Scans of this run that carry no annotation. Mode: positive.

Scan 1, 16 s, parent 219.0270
82.9450 ... 27%
84.9599 ... 13%
90.9765 ... 15%
98.9753 ... 44%
116.9859 ... 41%
119.0191 ... 14%
129.0033 ... 44%
134.9966 ... 27%
143.0193 ... 17%
147.0139 ... 100%
159.0150 ... 27%
177.0235 ... 21%
194.9251 ... 19%
219.0276 ... 29%

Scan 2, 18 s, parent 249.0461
119.0190 ... 13%
129.0033 ... 52%
131.0189 ... 8%
143.0190 ... 41%
147.0139 ... 100%
155.0190 ... 34%
159.0140 ... 26%
161.0296 ... 29%
171.0139 ... 14%
173.0296 ... 37%
177.0244 ... 19%
189.0244 ... 57%
221.0509 ... 8%
249.0457 ... 48%

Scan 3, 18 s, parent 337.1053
145.0345 ... 5%
171.0130 ... 3%
173.0289 ... 9%
174.9916 ... 14%
180.9057 ... 3%
193.0016 ... 14%
217.0018 ... 16%
217.0199 ... 23%
229.0194 ... 6%
231.0030 ... 3%
235.0118 ... 5%
235.0305 ... 5%
247.0320 ... 4%
337.1055 ... 100%

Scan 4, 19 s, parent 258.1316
98.9753 ... 5%
104.1071 ... 32%
129.1026 ... 4%
147.0252 ... 9%
155.0678 ... 31%
155.0800 ... 5%
171.0629 ... 100%
172.9523 ... 5%
183.0767 ... 7%
184.0573 ... 6%
184.0723 ... 4%
186.0099 ... 4%
240.0191 ... 5%
258.1315 ... 45%

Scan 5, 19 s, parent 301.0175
173.0292 ... 2%
180.8926 ... 9%
180.9747 ... 7%
198.9854 ... 100%
210.9855 ... 6%
216.9962 ... 30%
222.0013 ... 3%
228.9962 ... 19%
240.9956 ... 7%
247.0073 ... 2%
252.9949 ... 2%
259.0016 ... 2%
259.0304 ... 2%
301.0164 ... 8%

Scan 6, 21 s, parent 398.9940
158.9965 ... 6%
177.0070 ... 5%
180.9745 ... 12%
198.9854 ... 100%
210.9850 ... 5%
216.9959 ... 17%
219.0179 ... 8%
228.9964 ... 28%
240.9966 ... 27%
247.0051 ... 3%
252.9958 ... 4%
259.0069 ... 14%
301.0163 ... 55%
319.0242 ... 13%

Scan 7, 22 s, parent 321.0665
85.0291 ... 2%
143.0192 ... 4%
155.0190 ... 4%
161.0294 ... 4%
173.0297 ... 6%
177.0069 ... 5%
201.0242 ... 57%
213.0245 ... 16%
218.9555 ... 6%
219.0352 ... 100%
231.0351 ... 18%
242.0510 ... 4%
249.0461 ... 7%
261.0453 ... 5%

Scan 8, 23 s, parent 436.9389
111.0448 ... 4%
120.9660 ... 13%
203.0526 ... 100%
218.9302 ... 5%
236.9357 ... 18%
248.9349 ... 6%
266.9471 ... 6%
274.8928 ... 16%
292.9001 ... 11%
310.9028 ... 7%
316.9843 ... 7%
333.0094 ... 4%
334.9962 ... 8%
436.9351 ... 6%

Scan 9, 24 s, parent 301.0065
139.0500 ... 7%
143.0188 ... 4%
173.0295 ... 8%
180.9748 ... 8%
185.0290 ... 5%
198.9860 ... 100%
210.9867 ... 5%
216.9968 ... 32%
221.0510 ... 5%
228.9972 ... 20%
240.9964 ... 10%
258.9978 ... 9%
282.9962 ... 4%
301.0087 ... 27%

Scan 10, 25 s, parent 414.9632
154.9417 ... 9%
158.9963 ... 8%
172.9527 ... 15%
190.9632 ... 8%
196.9523 ... 28%
214.9631 ... 91%
226.9628 ... 12%
232.9725 ... 9%
244.9744 ... 22%
254.9517 ... 11%
256.9740 ... 16%
274.9815 ... 13%
316.9897 ... 100%
334.9966 ... 76%

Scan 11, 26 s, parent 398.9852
69.9315 ... 3%
117.8609 ... 3%
180.9752 ... 12%
182.1147 ... 3%
198.9855 ... 100%
216.9961 ... 16%
221.0509 ... 4%
228.9964 ... 21%
240.9969 ... 26%
259.0051 ... 10%
271.0074 ... 5%
282.9989 ... 6%
301.0144 ... 64%
319.0208 ... 22%

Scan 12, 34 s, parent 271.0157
56.9652 ... 7%
112.9908 ... 4%
133.0171 ... 17%
149.0122 ... 5%
151.0279 ... 9%
154.9424 ... 6%
156.0114 ... 5%
172.9524 ... 16%
173.0488 ... 7%
189.0436 ... 19%
190.9633 ... 6%
191.0590 ... 100%
209.0696 ... 28%
252.9084 ... 5%

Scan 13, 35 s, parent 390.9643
89.0219 ... 4%
149.0236 ... 26%
149.0342 ... 6%
157.0836 ... 100%
228.0133 ... 5%
292.9990 ... 27%
311.0083 ... 7%

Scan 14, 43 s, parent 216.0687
79.0546 ... 6%
93.0700 ... 21%
98.0599 ... 11%
152.0695 ... 6%
198.0757 ... 6%
216.0689 ... 100%

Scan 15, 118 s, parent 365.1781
66.8900 ... 3%
144.8286 ... 3%
347.1678 ... 100%
347.2099 ... 5%
365.1780 ... 89%

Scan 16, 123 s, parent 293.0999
99.0443 ... 6%
143.0942 ... 12%
177.0923 ... 4%
193.0726 ... 4%
196.9550 ... 4%
204.0770 ... 6%
205.0868 ... 4%
206.0578 ... 12%
221.0811 ... 16%
233.0806 ... 10%
249.0742 ... 7%
251.0915 ... 4%
262.0831 ... 5%
293.1004 ... 100%

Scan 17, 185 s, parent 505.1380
86.0611 ... 3%
89.0599 ... 5%
163.0284 ... 6%
163.0413 ... 3%
179.0018 ... 11%
197.0122 ... 47%
215.0228 ... 17%
267.0542 ... 82%
277.1200 ... 3%
285.0654 ... 23%
295.0490 ... 100%
311.0795 ... 5%
313.0605 ... 14%
459.1351 ... 5%

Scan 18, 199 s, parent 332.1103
118.0862 ... 10%
123.1168 ... 6%
124.1119 ... 11%
128.1637 ... 3%
133.9178 ... 4%
139.1532 ... 3%
149.0597 ... 5%
151.0759 ... 7%
198.0549 ... 11%
216.1241 ... 3%
269.7342 ... 4%
332.1115 ... 100%

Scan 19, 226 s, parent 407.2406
59.9551 ... 5%
67.0543 ... 6%
79.0546 ... 7%
89.0594 ... 7%
93.0701 ... 11%
97.0648 ... 8%
121.0644 ... 10%
127.1109 ... 9%
147.9211 ... 6%
149.0961 ... 13%
150.0993 ... 9%
157.1017 ... 7%
210.1212 ... 11%
407.2463 ... 100%

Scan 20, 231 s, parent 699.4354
73.0286 ... 2%
81.0336 ... 2%
89.0597 ... 3%
133.0860 ... 2%
229.0749 ... 14%
247.0853 ... 6%
269.1064 ... 11%
287.1171 ... 4%
333.1743 ... 7%
351.1846 ... 12%
369.1949 ... 100%
370.1986 ... 3%
387.2056 ... 25%
410.2202 ... 2%

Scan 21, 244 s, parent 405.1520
93.0700 ... 8%
95.0858 ... 5%
107.0857 ... 6%
109.1013 ... 6%
119.0852 ... 5%
133.1011 ... 6%
149.0592 ... 9%
149.0969 ... 6%
347.1107 ... 7%
405.1483 ... 100%

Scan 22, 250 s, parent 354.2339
71.0858 ... 3%
81.0700 ... 3%
83.0858 ... 3%
95.0856 ... 3%
189.1643 ... 3%
207.9478 ... 3%
306.8724 ... 3%
309.2668 ... 3%
336.2210 ... 4%
354.2332 ... 100%

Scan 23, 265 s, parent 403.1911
91.9926 ... 3%
92.0621 ... 3%
128.8467 ... 3%
149.0599 ... 13%
185.0001 ... 43%
196.0213 ... 3%
211.0157 ... 7%
229.0264 ... 100%
241.0629 ... 11%
254.1682 ... 3%
285.0882 ... 6%
341.1571 ... 3%

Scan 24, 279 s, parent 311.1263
57.0704 ... 8%
67.0546 ... 4%
81.0700 ... 4%
95.0856 ... 5%
109.1012 ... 3%
142.9386 ... 100%
152.9948 ... 22%
162.9792 ... 17%
180.9897 ... 66%
199.0004 ... 4%
237.0517 ... 5%
275.2010 ... 6%
293.2114 ... 13%
311.1263 ... 88%

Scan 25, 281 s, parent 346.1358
56.9653 ... 15%
136.9212 ... 7%
154.9322 ... 22%
172.9428 ... 93%
190.9533 ... 100%
195.9585 ... 4%
208.9641 ... 5%
213.9692 ... 4%
243.1630 ... 3%
261.1735 ... 4%
305.1091 ... 1%
323.1199 ... 15%
341.1307 ... 63%

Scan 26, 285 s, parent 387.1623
56.9653 ... 8%
97.1010 ... 3%
125.0962 ... 3%
136.9214 ... 7%
154.9321 ... 20%
172.9428 ... 78%
190.9533 ... 72%
195.9592 ... 3%
208.9645 ... 4%
305.1106 ... 4%
323.1199 ... 26%
341.1307 ... 100%
359.1410 ... 13%
364.1475 ... 5%

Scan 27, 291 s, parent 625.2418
54.0390 ... 4%
105.0337 ... 7%
131.0856 ... 31%
142.9385 ... 18%
149.0597 ... 24%
151.0461 ... 4%
213.0675 ... 13%
269.1290 ... 6%
311.1267 ... 26%
330.3508 ... 5%
332.3990 ... 4%
337.1050 ... 100%
398.3970 ... 4%
515.7568 ... 5%

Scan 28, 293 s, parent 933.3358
105.0336 ... 13%
149.0598 ... 68%
197.0120 ... 64%
215.0231 ... 27%
223.0276 ... 14%
267.0542 ... 44%
285.0643 ... 16%
327.0537 ... 22%
345.0642 ... 8%
371.0808 ... 55%
389.0900 ... 11%
451.0366 ... 60%
469.0484 ... 39%
619.2255 ... 100%

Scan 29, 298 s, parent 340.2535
57.0705 ... 4%
68.8885 ... 4%
81.0701 ... 10%
93.9015 ... 4%
95.0856 ... 8%
105.0336 ... 8%
112.0775 ... 4%
142.0008 ... 4%
149.0598 ... 13%
150.0627 ... 7%
340.2538 ... 100%

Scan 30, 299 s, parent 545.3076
55.9344 ... 8%
72.1054 ... 8%
91.9010 ... 12%
149.0586 ... 11%
179.0687 ... 21%
259.0348 ... 39%
271.2423 ... 10%
315.0972 ... 100%
319.6983 ... 11%
396.4552 ... 12%
403.2468 ... 17%

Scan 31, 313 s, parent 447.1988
93.0700 ... 2%
109.1015 ... 1%
121.1011 ... 1%
149.0592 ... 1%
277.0060 ... 2%
365.1443 ... 5%
383.1558 ... 5%
401.1132 ... 2%
401.1671 ... 58%
419.1776 ... 100%
424.1821 ... 3%
437.1881 ... 16%
442.1920 ... 5%

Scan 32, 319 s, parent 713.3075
71.0859 ... 4%
72.9008 ... 2%
88.0473 ... 3%
89.0598 ... 14%
133.0860 ... 4%
365.1363 ... 50%
365.1786 ... 4%
371.1631 ... 100%
545.0569 ... 3%

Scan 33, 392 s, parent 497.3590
71.0859 ... 7%
83.9310 ... 6%
89.0597 ... 15%
95.0857 ... 5%
98.0616 ... 7%
207.0988 ... 20%
381.2746 ... 19%
458.6838 ... 7%
497.3644 ... 100%

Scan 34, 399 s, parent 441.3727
81.0701 ... 42%
95.0855 ... 100%
107.0855 ... 33%
109.1012 ... 88%
119.0856 ... 39%
121.1011 ... 61%
123.1167 ... 49%
133.1009 ... 38%
135.1168 ... 47%
137.1323 ... 30%
149.1326 ... 30%
177.1640 ... 29%
191.1792 ... 40%
405.3512 ... 39%

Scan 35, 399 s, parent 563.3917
124.0494 ... 25%
148.0859 ... 3%
149.0937 ... 3%
165.0887 ... 39%
207.0998 ... 33%
207.1356 ... 100%
208.1069 ... 11%
221.1147 ... 12%
249.1461 ... 18%
251.1255 ... 30%
266.1490 ... 4%
267.1566 ... 25%
337.2348 ... 9%
563.3895 ... 5%

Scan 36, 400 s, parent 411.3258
81.0701 ... 58%
95.0856 ... 98%
107.0855 ... 74%
109.1012 ... 69%
119.0854 ... 42%
121.1011 ... 100%
123.1166 ... 43%
133.1012 ... 69%
135.1168 ... 55%
145.1014 ... 45%
147.1167 ... 37%
159.1170 ... 60%
201.1637 ... 66%
324.2816 ... 47%

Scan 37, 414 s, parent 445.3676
57.0703 ... 35%
69.0702 ... 54%
71.0859 ... 44%
81.0701 ... 61%
95.0855 ... 77%
107.0855 ... 50%
109.1011 ... 56%
121.1012 ... 44%
123.1170 ... 37%
133.1013 ... 37%
147.1168 ... 52%
149.1325 ... 37%
427.3570 ... 53%
445.3706 ... 100%

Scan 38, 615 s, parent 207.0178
84.9458 ... 1%
102.9563 ... 1%
115.9641 ... 100%
116.9719 ... 5%
133.9746 ... 43%
138.9799 ... 2%
142.9749 ... 1%
156.9907 ... 7%
165.9910 ... 9%
184.0016 ... 16%
207.0175 ... 1%

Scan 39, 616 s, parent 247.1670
55.9347 ... 1%
124.0870 ... 8%
180.8881 ... 13%
190.8717 ... 2%
197.8908 ... 5%
198.8989 ... 3%
208.8830 ... 65%
209.8848 ... 2%
215.9012 ... 4%
219.8752 ... 2%
226.8937 ... 100%
227.8945 ... 3%
231.8999 ... 3%
236.8779 ... 13%

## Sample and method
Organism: Homo sapiens
Acquired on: Q Exactive
Run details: extract: ethanol-water (1:1); material: skin swab; clinical group: Staphylococcus aureus device infection; time: day 6; method: C18 reverse phase, positive ESI, Q Exactive; treatment: bacteriophage therapy with antibiotics
Title: Bacteriophage
